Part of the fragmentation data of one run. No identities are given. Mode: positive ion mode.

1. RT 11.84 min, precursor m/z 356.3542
88.0670 9%; 106.1161 12%; 137.1167 5%; 238.1379 6%; 264.2863 6%; 296.0703 8%; 303.1675 5%; 328.2295 3%; 338.3865 100%; 339.3643 7%

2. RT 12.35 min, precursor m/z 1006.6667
599.3906 11%; 653.2942 10%; 691.3988 12%; 709.1391 59%; 709.9174 10%; 711.4735 6%; 731.4472 14%; 747.2670 8%; 764.1077 27%; 765.2405 100%; 803.5104 15%; 820.4287 21%; 821.3393 55%; 877.0256 7%

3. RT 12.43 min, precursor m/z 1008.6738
655.2332 25%; 709.3402 42%; 710.2864 49%; 711.3084 56%; 749.3601 48%; 765.8605 70%; 766.5704 73%; 767.4769 100%; 804.4701 35%; 821.7748 27%; 822.6849 78%; 823.4940 50%; 897.5647 34%; 1000.7033 22%

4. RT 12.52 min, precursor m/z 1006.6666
543.3900 13%; 599.4826 26%; 653.2604 18%; 691.4686 13%; 708.2382 17%; 709.3444 68%; 731.5320 23%; 763.2793 22%; 764.2044 22%; 765.3295 100%; 803.2255 16%; 820.5859 34%; 821.4418 87%; 948.9621 18%

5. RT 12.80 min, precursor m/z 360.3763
113.0766 3%; 149.0900 3%; 199.1848 11%; 222.2290 3%; 278.0090 5%; 286.1387 10%; 300.1959 7%; 302.2011 4%; 328.3692 4%; 341.4248 100%; 342.3888 74%

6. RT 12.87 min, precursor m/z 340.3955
98.0096 29%; 128.8435 17%; 139.0879 42%; 150.1827 29%; 211.1505 25%; 214.2606 65%; 219.1792 40%; 222.1190 39%; 230.2518 44%; 282.2987 74%; 283.1431 63%; 304.2248 17%; 305.3261 14%; 331.2722 100%

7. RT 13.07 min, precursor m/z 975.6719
557.7444 22%; 621.0687 18%; 622.2724 10%; 697.7478 8%; 715.4226 93%; 813.3973 12%; 892.2967 10%; 893.9536 27%; 907.6846 8%; 915.0920 17%; 917.1332 20%; 918.4760 25%; 931.0181 19%; 957.8165 100%

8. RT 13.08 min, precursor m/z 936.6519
637.4599 48%; 639.3451 16%; 640.4658 10%; 659.3748 100%; 693.5055 13%; 695.3108 19%; 732.4849 17%; 733.5138 15%; 749.7058 26%; 750.5155 29%; 751.4893 40%; 789.0624 12%; 806.3061 15%; 851.5453 41%

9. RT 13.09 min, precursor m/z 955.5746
628.2913 21%; 677.3521 100%; 695.2906 54%; 715.5977 14%; 839.5473 44%; 843.4149 15%; 859.2070 18%; 873.5325 39%; 897.1682 18%; 898.4244 21%; 899.5252 74%; 925.7133 15%; 927.7834 59%; 937.3037 18%

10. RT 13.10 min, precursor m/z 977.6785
339.0234 53%; 415.3551 47%; 599.3214 65%; 601.4265 100%; 609.4684 49%; 647.4709 63%; 733.7460 46%; 735.6148 55%; 851.6797 61%; 874.0386 48%; 909.4896 37%; 919.4385 42%; 941.8467 86%; 947.6114 58%

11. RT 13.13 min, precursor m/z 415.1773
107.0328 63%; 119.1520 16%; 149.1163 12%; 159.0915 64%; 171.1585 10%; 189.1803 11%; 201.0618 27%; 213.1668 15%; 219.0809 52%; 231.1296 29%; 249.1721 59%; 267.2195 10%; 309.1732 100%; 397.3246 12%

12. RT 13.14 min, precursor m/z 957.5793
455.3361 30%; 603.2178 30%; 658.5786 43%; 664.4840 31%; 679.4598 90%; 737.7986 66%; 839.6555 46%; 872.5948 53%; 876.0193 29%; 899.2530 41%; 900.8949 50%; 901.5670 100%; 927.8364 94%; 939.5804 42%

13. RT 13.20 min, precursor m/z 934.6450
527.3629 30%; 583.4360 12%; 637.2173 11%; 675.4343 19%; 692.7485 12%; 693.3686 38%; 731.4424 65%; 748.5792 45%; 749.3849 100%; 787.5559 19%; 804.7219 13%; 843.5894 19%; 861.3304 11%; 899.7166 40%

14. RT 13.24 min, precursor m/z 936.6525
637.4838 44%; 639.3914 23%; 659.4041 42%; 693.7789 56%; 694.4460 61%; 695.2031 71%; 732.7857 41%; 733.5143 58%; 749.8111 31%; 750.6591 96%; 751.3782 100%; 806.7938 31%; 807.4351 37%; 901.6544 80%

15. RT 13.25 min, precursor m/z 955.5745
663.4778 7%; 677.3989 28%; 843.5181 24%; 898.4837 9%; 899.5355 100%; 900.1552 4%; 925.6886 5%

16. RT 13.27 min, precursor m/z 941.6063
632.4894 10%; 633.4463 6%; 640.4784 5%; 661.4771 39%; 662.4565 100%; 663.4843 63%

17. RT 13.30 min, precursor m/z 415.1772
107.1073 74%; 119.0684 80%; 149.0279 21%; 159.0439 48%; 201.1147 28%; 213.0055 23%; 219.1268 95%; 231.0864 75%; 249.1508 60%; 309.1464 100%; 356.4021 15%; 357.1961 18%; 397.3868 57%; 398.4073 58%

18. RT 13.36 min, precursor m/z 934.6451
296.3386 25%; 586.6461 24%; 630.2673 32%; 639.6095 34%; 692.3477 42%; 693.4659 43%; 731.4501 41%; 749.2097 88%; 787.6169 57%; 852.5815 89%; 860.8881 66%; 899.8878 66%; 902.4791 100%; 917.5145 48%

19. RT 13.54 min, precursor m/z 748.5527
184.0114 73%; 476.3203 23%; 494.2904 52%; 504.3233 46%; 522.3250 100%; 730.4584 19%

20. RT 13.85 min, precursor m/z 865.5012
463.2459 41%; 509.2316 100%; 510.2855 5%; 527.2540 7%; 847.4441 4%

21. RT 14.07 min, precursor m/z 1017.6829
587.7606 27%; 713.5347 24%; 791.6829 25%; 866.4850 47%; 873.3943 53%; 901.5784 62%; 917.0145 24%; 932.5540 37%; 933.3766 45%; 935.5275 96%; 945.8045 24%; 957.2242 100%; 958.7902 37%; 960.4503 41%

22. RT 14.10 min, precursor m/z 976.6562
457.1219 32%; 513.2327 15%; 563.2246 6%; 569.2738 28%; 621.9128 23%; 623.1042 100%; 625.3600 6%; 675.3718 4%; 677.8071 14%; 678.6446 27%; 679.3019 43%; 734.4285 17%; 735.3466 17%; 791.5516 5%

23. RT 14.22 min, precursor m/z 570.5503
123.1367 7%; 125.1493 4%; 135.0658 5%; 149.0820 5%; 158.1507 6%; 172.2077 5%; 225.1952 54%; 254.3188 18%; 272.2538 100%; 366.4232 5%; 371.3129 11%; 496.5597 9%; 552.3109 8%; 553.4360 33%

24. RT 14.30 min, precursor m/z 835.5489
120.9669 9%; 168.0279 20%; 266.0053 100%; 570.5502 27%; 592.5346 4%

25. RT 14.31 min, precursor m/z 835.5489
265.9572 100%; 570.5474 49%; 592.5511 5%; 690.5131 19%; 737.7045 11%

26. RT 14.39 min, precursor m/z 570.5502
120.9967 4%; 123.1564 6%; 135.1535 10%; 149.0806 4%; 151.1118 3%; 225.1607 45%; 272.2951 100%; 283.3347 4%; 328.3511 11%; 514.5978 3%; 553.5139 11%

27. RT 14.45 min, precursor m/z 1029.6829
481.5741 49%; 491.4993 41%; 659.5024 30%; 739.6874 30%; 751.3955 88%; 799.6165 100%; 885.3920 35%; 944.6006 43%; 947.3304 38%; 961.5892 46%; 969.4192 64%; 970.0417 43%; 971.6874 91%; 998.9772 62%

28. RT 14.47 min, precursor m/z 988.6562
469.1436 31%; 525.2104 13%; 563.2052 6%; 581.3000 18%; 633.5836 12%; 635.0175 100%; 637.5797 5%; 675.3369 3%; 689.9500 14%; 691.0970 56%; 746.0851 7%; 747.1105 18%; 803.1645 7%

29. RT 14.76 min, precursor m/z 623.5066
91.0547 51%; 93.0704 42%; 95.0860 76%; 97.1018 20%; 105.0704 32%; 109.1017 47%; 117.0705 26%; 119.0863 32%; 123.1177 19%; 129.0713 16%; 131.0863 45%; 145.1019 33%; 239.2378 20%; 623.5026 100%

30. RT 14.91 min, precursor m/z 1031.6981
352.9930 18%; 425.0605 22%; 650.3565 18%; 655.4402 22%; 705.7675 14%; 793.2510 15%; 817.6203 15%; 822.9105 24%; 913.4185 42%; 915.5736 36%; 949.2729 39%; 971.4870 100%; 1001.9687 19%; 1013.4438 52%

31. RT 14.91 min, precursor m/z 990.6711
471.1838 45%; 527.2468 24%; 563.2066 8%; 583.2918 37%; 635.6425 16%; 636.6179 34%; 637.2361 100%; 692.5202 44%; 693.2910 48%; 695.3849 9%; 731.4016 7%; 747.6678 7%; 748.4490 8%; 749.2260 27%

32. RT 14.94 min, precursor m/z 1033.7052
467.1813 53%; 586.1806 37%; 690.5918 39%; 726.9279 39%; 791.4920 45%; 829.5200 72%; 831.7430 39%; 914.9773 50%; 948.5562 68%; 951.4092 100%; 989.9780 44%; 995.2412 50%; 997.2488 57%; 1017.7659 49%

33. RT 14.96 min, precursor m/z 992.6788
471.1948 24%; 472.1878 35%; 528.2938 16%; 584.4116 27%; 585.3218 16%; 637.2037 75%; 638.2203 100%; 639.1749 77%; 693.5289 54%; 694.5055 64%; 695.3417 45%; 749.2158 17%; 750.3765 33%; 751.2941 32%

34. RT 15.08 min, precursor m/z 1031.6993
248.7987 65%; 704.3636 47%; 767.4404 36%; 810.7319 44%; 871.6235 47%; 879.6512 62%; 880.5789 55%; 929.9089 57%; 946.6457 47%; 969.7280 49%; 970.6354 59%; 971.8302 100%; 985.9878 38%; 1013.5137 100%

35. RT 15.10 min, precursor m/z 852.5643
184.0744 100%; 286.9922 27%; 305.0046 5%; 765.4584 5%

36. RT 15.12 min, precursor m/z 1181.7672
564.9999 27%; 588.4149 33%; 855.4798 24%; 880.5710 53%; 903.6377 100%; 1041.5525 25%; 1061.5315 25%; 1067.8800 36%; 1123.4371 50%; 1135.7631 39%; 1137.8016 42%; 1148.9570 27%; 1162.9908 26%; 1163.7968 23%

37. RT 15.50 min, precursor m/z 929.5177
286.9871 100%; 625.3151 4%; 647.3580 10%; 665.6075 7%; 911.6847 4%

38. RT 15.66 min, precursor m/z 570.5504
121.0275 4%; 123.0684 5%; 135.1323 8%; 137.1414 5%; 149.1464 6%; 151.1132 4%; 158.2023 5%; 207.1700 5%; 225.1734 50%; 254.3010 20%; 272.3113 100%; 328.3455 11%; 496.5593 12%; 553.5213 4%

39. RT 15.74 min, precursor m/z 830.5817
184.1545 8%; 380.8350 7%; 475.4183 7%; 477.3618 7%; 570.6503 20%; 743.5362 100%; 744.5855 15%; 745.5142 8%; 748.7979 11%; 771.4923 16%; 794.7053 8%; 812.7397 13%; 813.7521 9%; 830.5921 9%

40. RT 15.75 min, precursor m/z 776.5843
184.0448 34%; 504.4204 50%; 522.3233 100%; 523.0082 3%; 717.4771 12%; 758.6347 7%

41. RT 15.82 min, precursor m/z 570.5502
121.0367 10%; 122.0851 3%; 123.1358 10%; 135.1694 19%; 137.1504 10%; 163.2057 7%; 207.1823 7%; 225.2229 100%; 254.3043 50%; 283.3123 4%; 328.4037 23%; 495.7639 4%; 496.6670 26%; 514.6071 5%

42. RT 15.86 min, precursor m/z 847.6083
221.9292 53%; 283.0084 32%; 459.2407 40%; 462.4225 32%; 565.6608 25%; 626.7057 19%; 683.2277 20%; 717.1991 32%; 746.4642 61%; 785.2311 28%; 788.9586 44%; 789.7262 100%; 829.7562 40%; 847.5958 30%

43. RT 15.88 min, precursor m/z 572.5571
121.0549 10%; 135.1637 9%; 136.1153 11%; 137.0869 8%; 150.1204 8%; 225.2316 40%; 226.2553 47%; 227.1940 10%; 254.2966 17%; 255.2893 22%; 272.2832 75%; 273.3147 100%; 274.2998 35%; 329.3584 8%

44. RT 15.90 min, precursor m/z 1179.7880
592.2284 65%; 821.3356 44%; 852.8242 38%; 873.7712 85%; 874.6374 50%; 875.6255 31%; 896.6809 59%; 936.9334 33%; 1098.2916 81%; 1114.4673 45%; 1123.7168 58%; 1161.9141 52%; 1163.1302 45%; 1179.7889 100%

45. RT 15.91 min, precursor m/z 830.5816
434.1545 12%; 492.2401 8%; 517.5499 8%; 518.2574 8%; 570.5516 22%; 623.4737 7%; 645.5499 7%; 743.4913 100%; 744.5002 16%; 745.6325 8%; 748.6415 11%; 771.6082 30%; 772.5282 51%; 812.7372 7%

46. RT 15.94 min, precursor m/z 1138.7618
205.1237 6%; 219.1755 48%; 415.1779 15%; 471.2421 10%; 527.3055 9%; 563.2303 100%; 619.2935 62%; 675.3568 68%; 711.2850 9%; 729.2969 6%; 731.4183 80%; 787.4818 35%; 843.5439 27%; 879.4718 6%

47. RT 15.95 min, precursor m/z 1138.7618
563.2858 37%; 619.3507 40%; 675.3985 63%; 727.9742 24%; 729.2314 100%; 731.4717 78%; 784.6243 60%; 785.3788 67%; 787.5186 15%; 839.5635 12%; 841.0625 83%; 843.5573 18%; 896.5648 8%; 897.3821 22%

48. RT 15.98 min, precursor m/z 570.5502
121.0335 6%; 135.0648 10%; 149.1161 8%; 163.2053 4%; 207.1240 4%; 225.2656 44%; 254.2799 23%; 272.3146 100%; 496.5751 13%

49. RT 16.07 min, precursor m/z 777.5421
110.0220 3%; 120.9669 12%; 184.0746 4%; 207.9995 100%; 570.5509 30%; 592.5329 10%

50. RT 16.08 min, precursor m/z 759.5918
572.6825 7%; 574.0895 6%; 574.6971 8%; 618.5225 26%; 697.5982 4%; 700.6354 20%; 701.4907 100%; 716.4000 12%; 741.5703 4%

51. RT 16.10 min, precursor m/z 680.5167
184.0539 3%; 184.0744 100%; 185.0780 29%; 186.0789 14%

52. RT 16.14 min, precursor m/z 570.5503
121.1184 4%; 123.1408 6%; 135.0563 12%; 149.1726 6%; 151.1400 4%; 153.0581 3%; 172.2010 4%; 207.1794 4%; 225.1630 53%; 254.2944 18%; 272.3182 100%; 328.3532 15%; 496.4653 16%

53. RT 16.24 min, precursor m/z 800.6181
146.9827 50%; 184.0742 13%; 413.2079 4%; 459.2483 4%; 461.2555 4%; 513.2392 6%; 570.5568 4%; 595.4745 27%; 617.4565 100%; 712.4953 18%; 713.4942 30%; 741.4509 22%

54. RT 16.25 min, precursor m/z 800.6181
460.3937 3%; 461.2791 3%; 570.4518 4%; 617.4727 11%; 712.4980 17%; 713.6122 10%; 741.4099 100%

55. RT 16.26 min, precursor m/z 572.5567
135.1000 13%; 136.1256 7%; 149.1778 7%; 151.1472 7%; 225.2356 41%; 226.2228 42%; 227.2307 8%; 255.3010 19%; 272.3399 78%; 273.3121 100%; 274.3368 26%; 329.3951 15%; 497.5847 11%; 498.5726 10%

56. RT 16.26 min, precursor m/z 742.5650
184.0656 100%; 358.3962 6%; 535.7518 7%; 570.6192 19%; 617.8765 14%; 618.5493 100%; 664.3789 6%; 681.9802 4%; 682.7459 5%; 683.5951 27%; 687.0668 8%; 698.8032 4%; 724.7788 15%; 725.5389 4%

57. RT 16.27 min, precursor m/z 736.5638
183.9999 59%; 595.4860 100%; 677.5511 4%; 678.5281 13%; 718.5753 34%; 719.5815 19%

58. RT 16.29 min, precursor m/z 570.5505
121.0478 4%; 135.1290 10%; 137.1158 5%; 149.0545 6%; 151.1590 4%; 153.0476 4%; 158.1979 5%; 163.1497 4%; 207.1877 5%; 225.1706 48%; 254.2733 20%; 272.2805 100%; 328.3419 8%; 496.5818 9%

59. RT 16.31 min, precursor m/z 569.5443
121.0802 6%; 123.1101 6%; 125.1419 4%; 135.0773 11%; 149.1670 7%; 157.1772 4%; 163.1299 4%; 207.1757 6%; 225.1843 40%; 253.2578 25%; 271.2719 100%; 327.3012 12%; 495.6026 12%; 513.5709 4%

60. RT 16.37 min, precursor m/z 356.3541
100.0780 4%; 124.0486 4%; 145.0922 5%; 248.8759 6%; 257.2600 7%; 268.0678 13%; 296.9666 6%; 298.3154 5%; 300.3539 5%; 312.3253 5%; 314.3089 36%; 332.8275 8%; 338.2668 100%; 339.1860 10%

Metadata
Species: Homo sapiens
MS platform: LTQ Orbitrap Velos
Study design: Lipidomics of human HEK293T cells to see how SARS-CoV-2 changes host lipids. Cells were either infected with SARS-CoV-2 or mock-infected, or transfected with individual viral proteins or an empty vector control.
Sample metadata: time: 48 h; material: cells; strain: HEK293T
Data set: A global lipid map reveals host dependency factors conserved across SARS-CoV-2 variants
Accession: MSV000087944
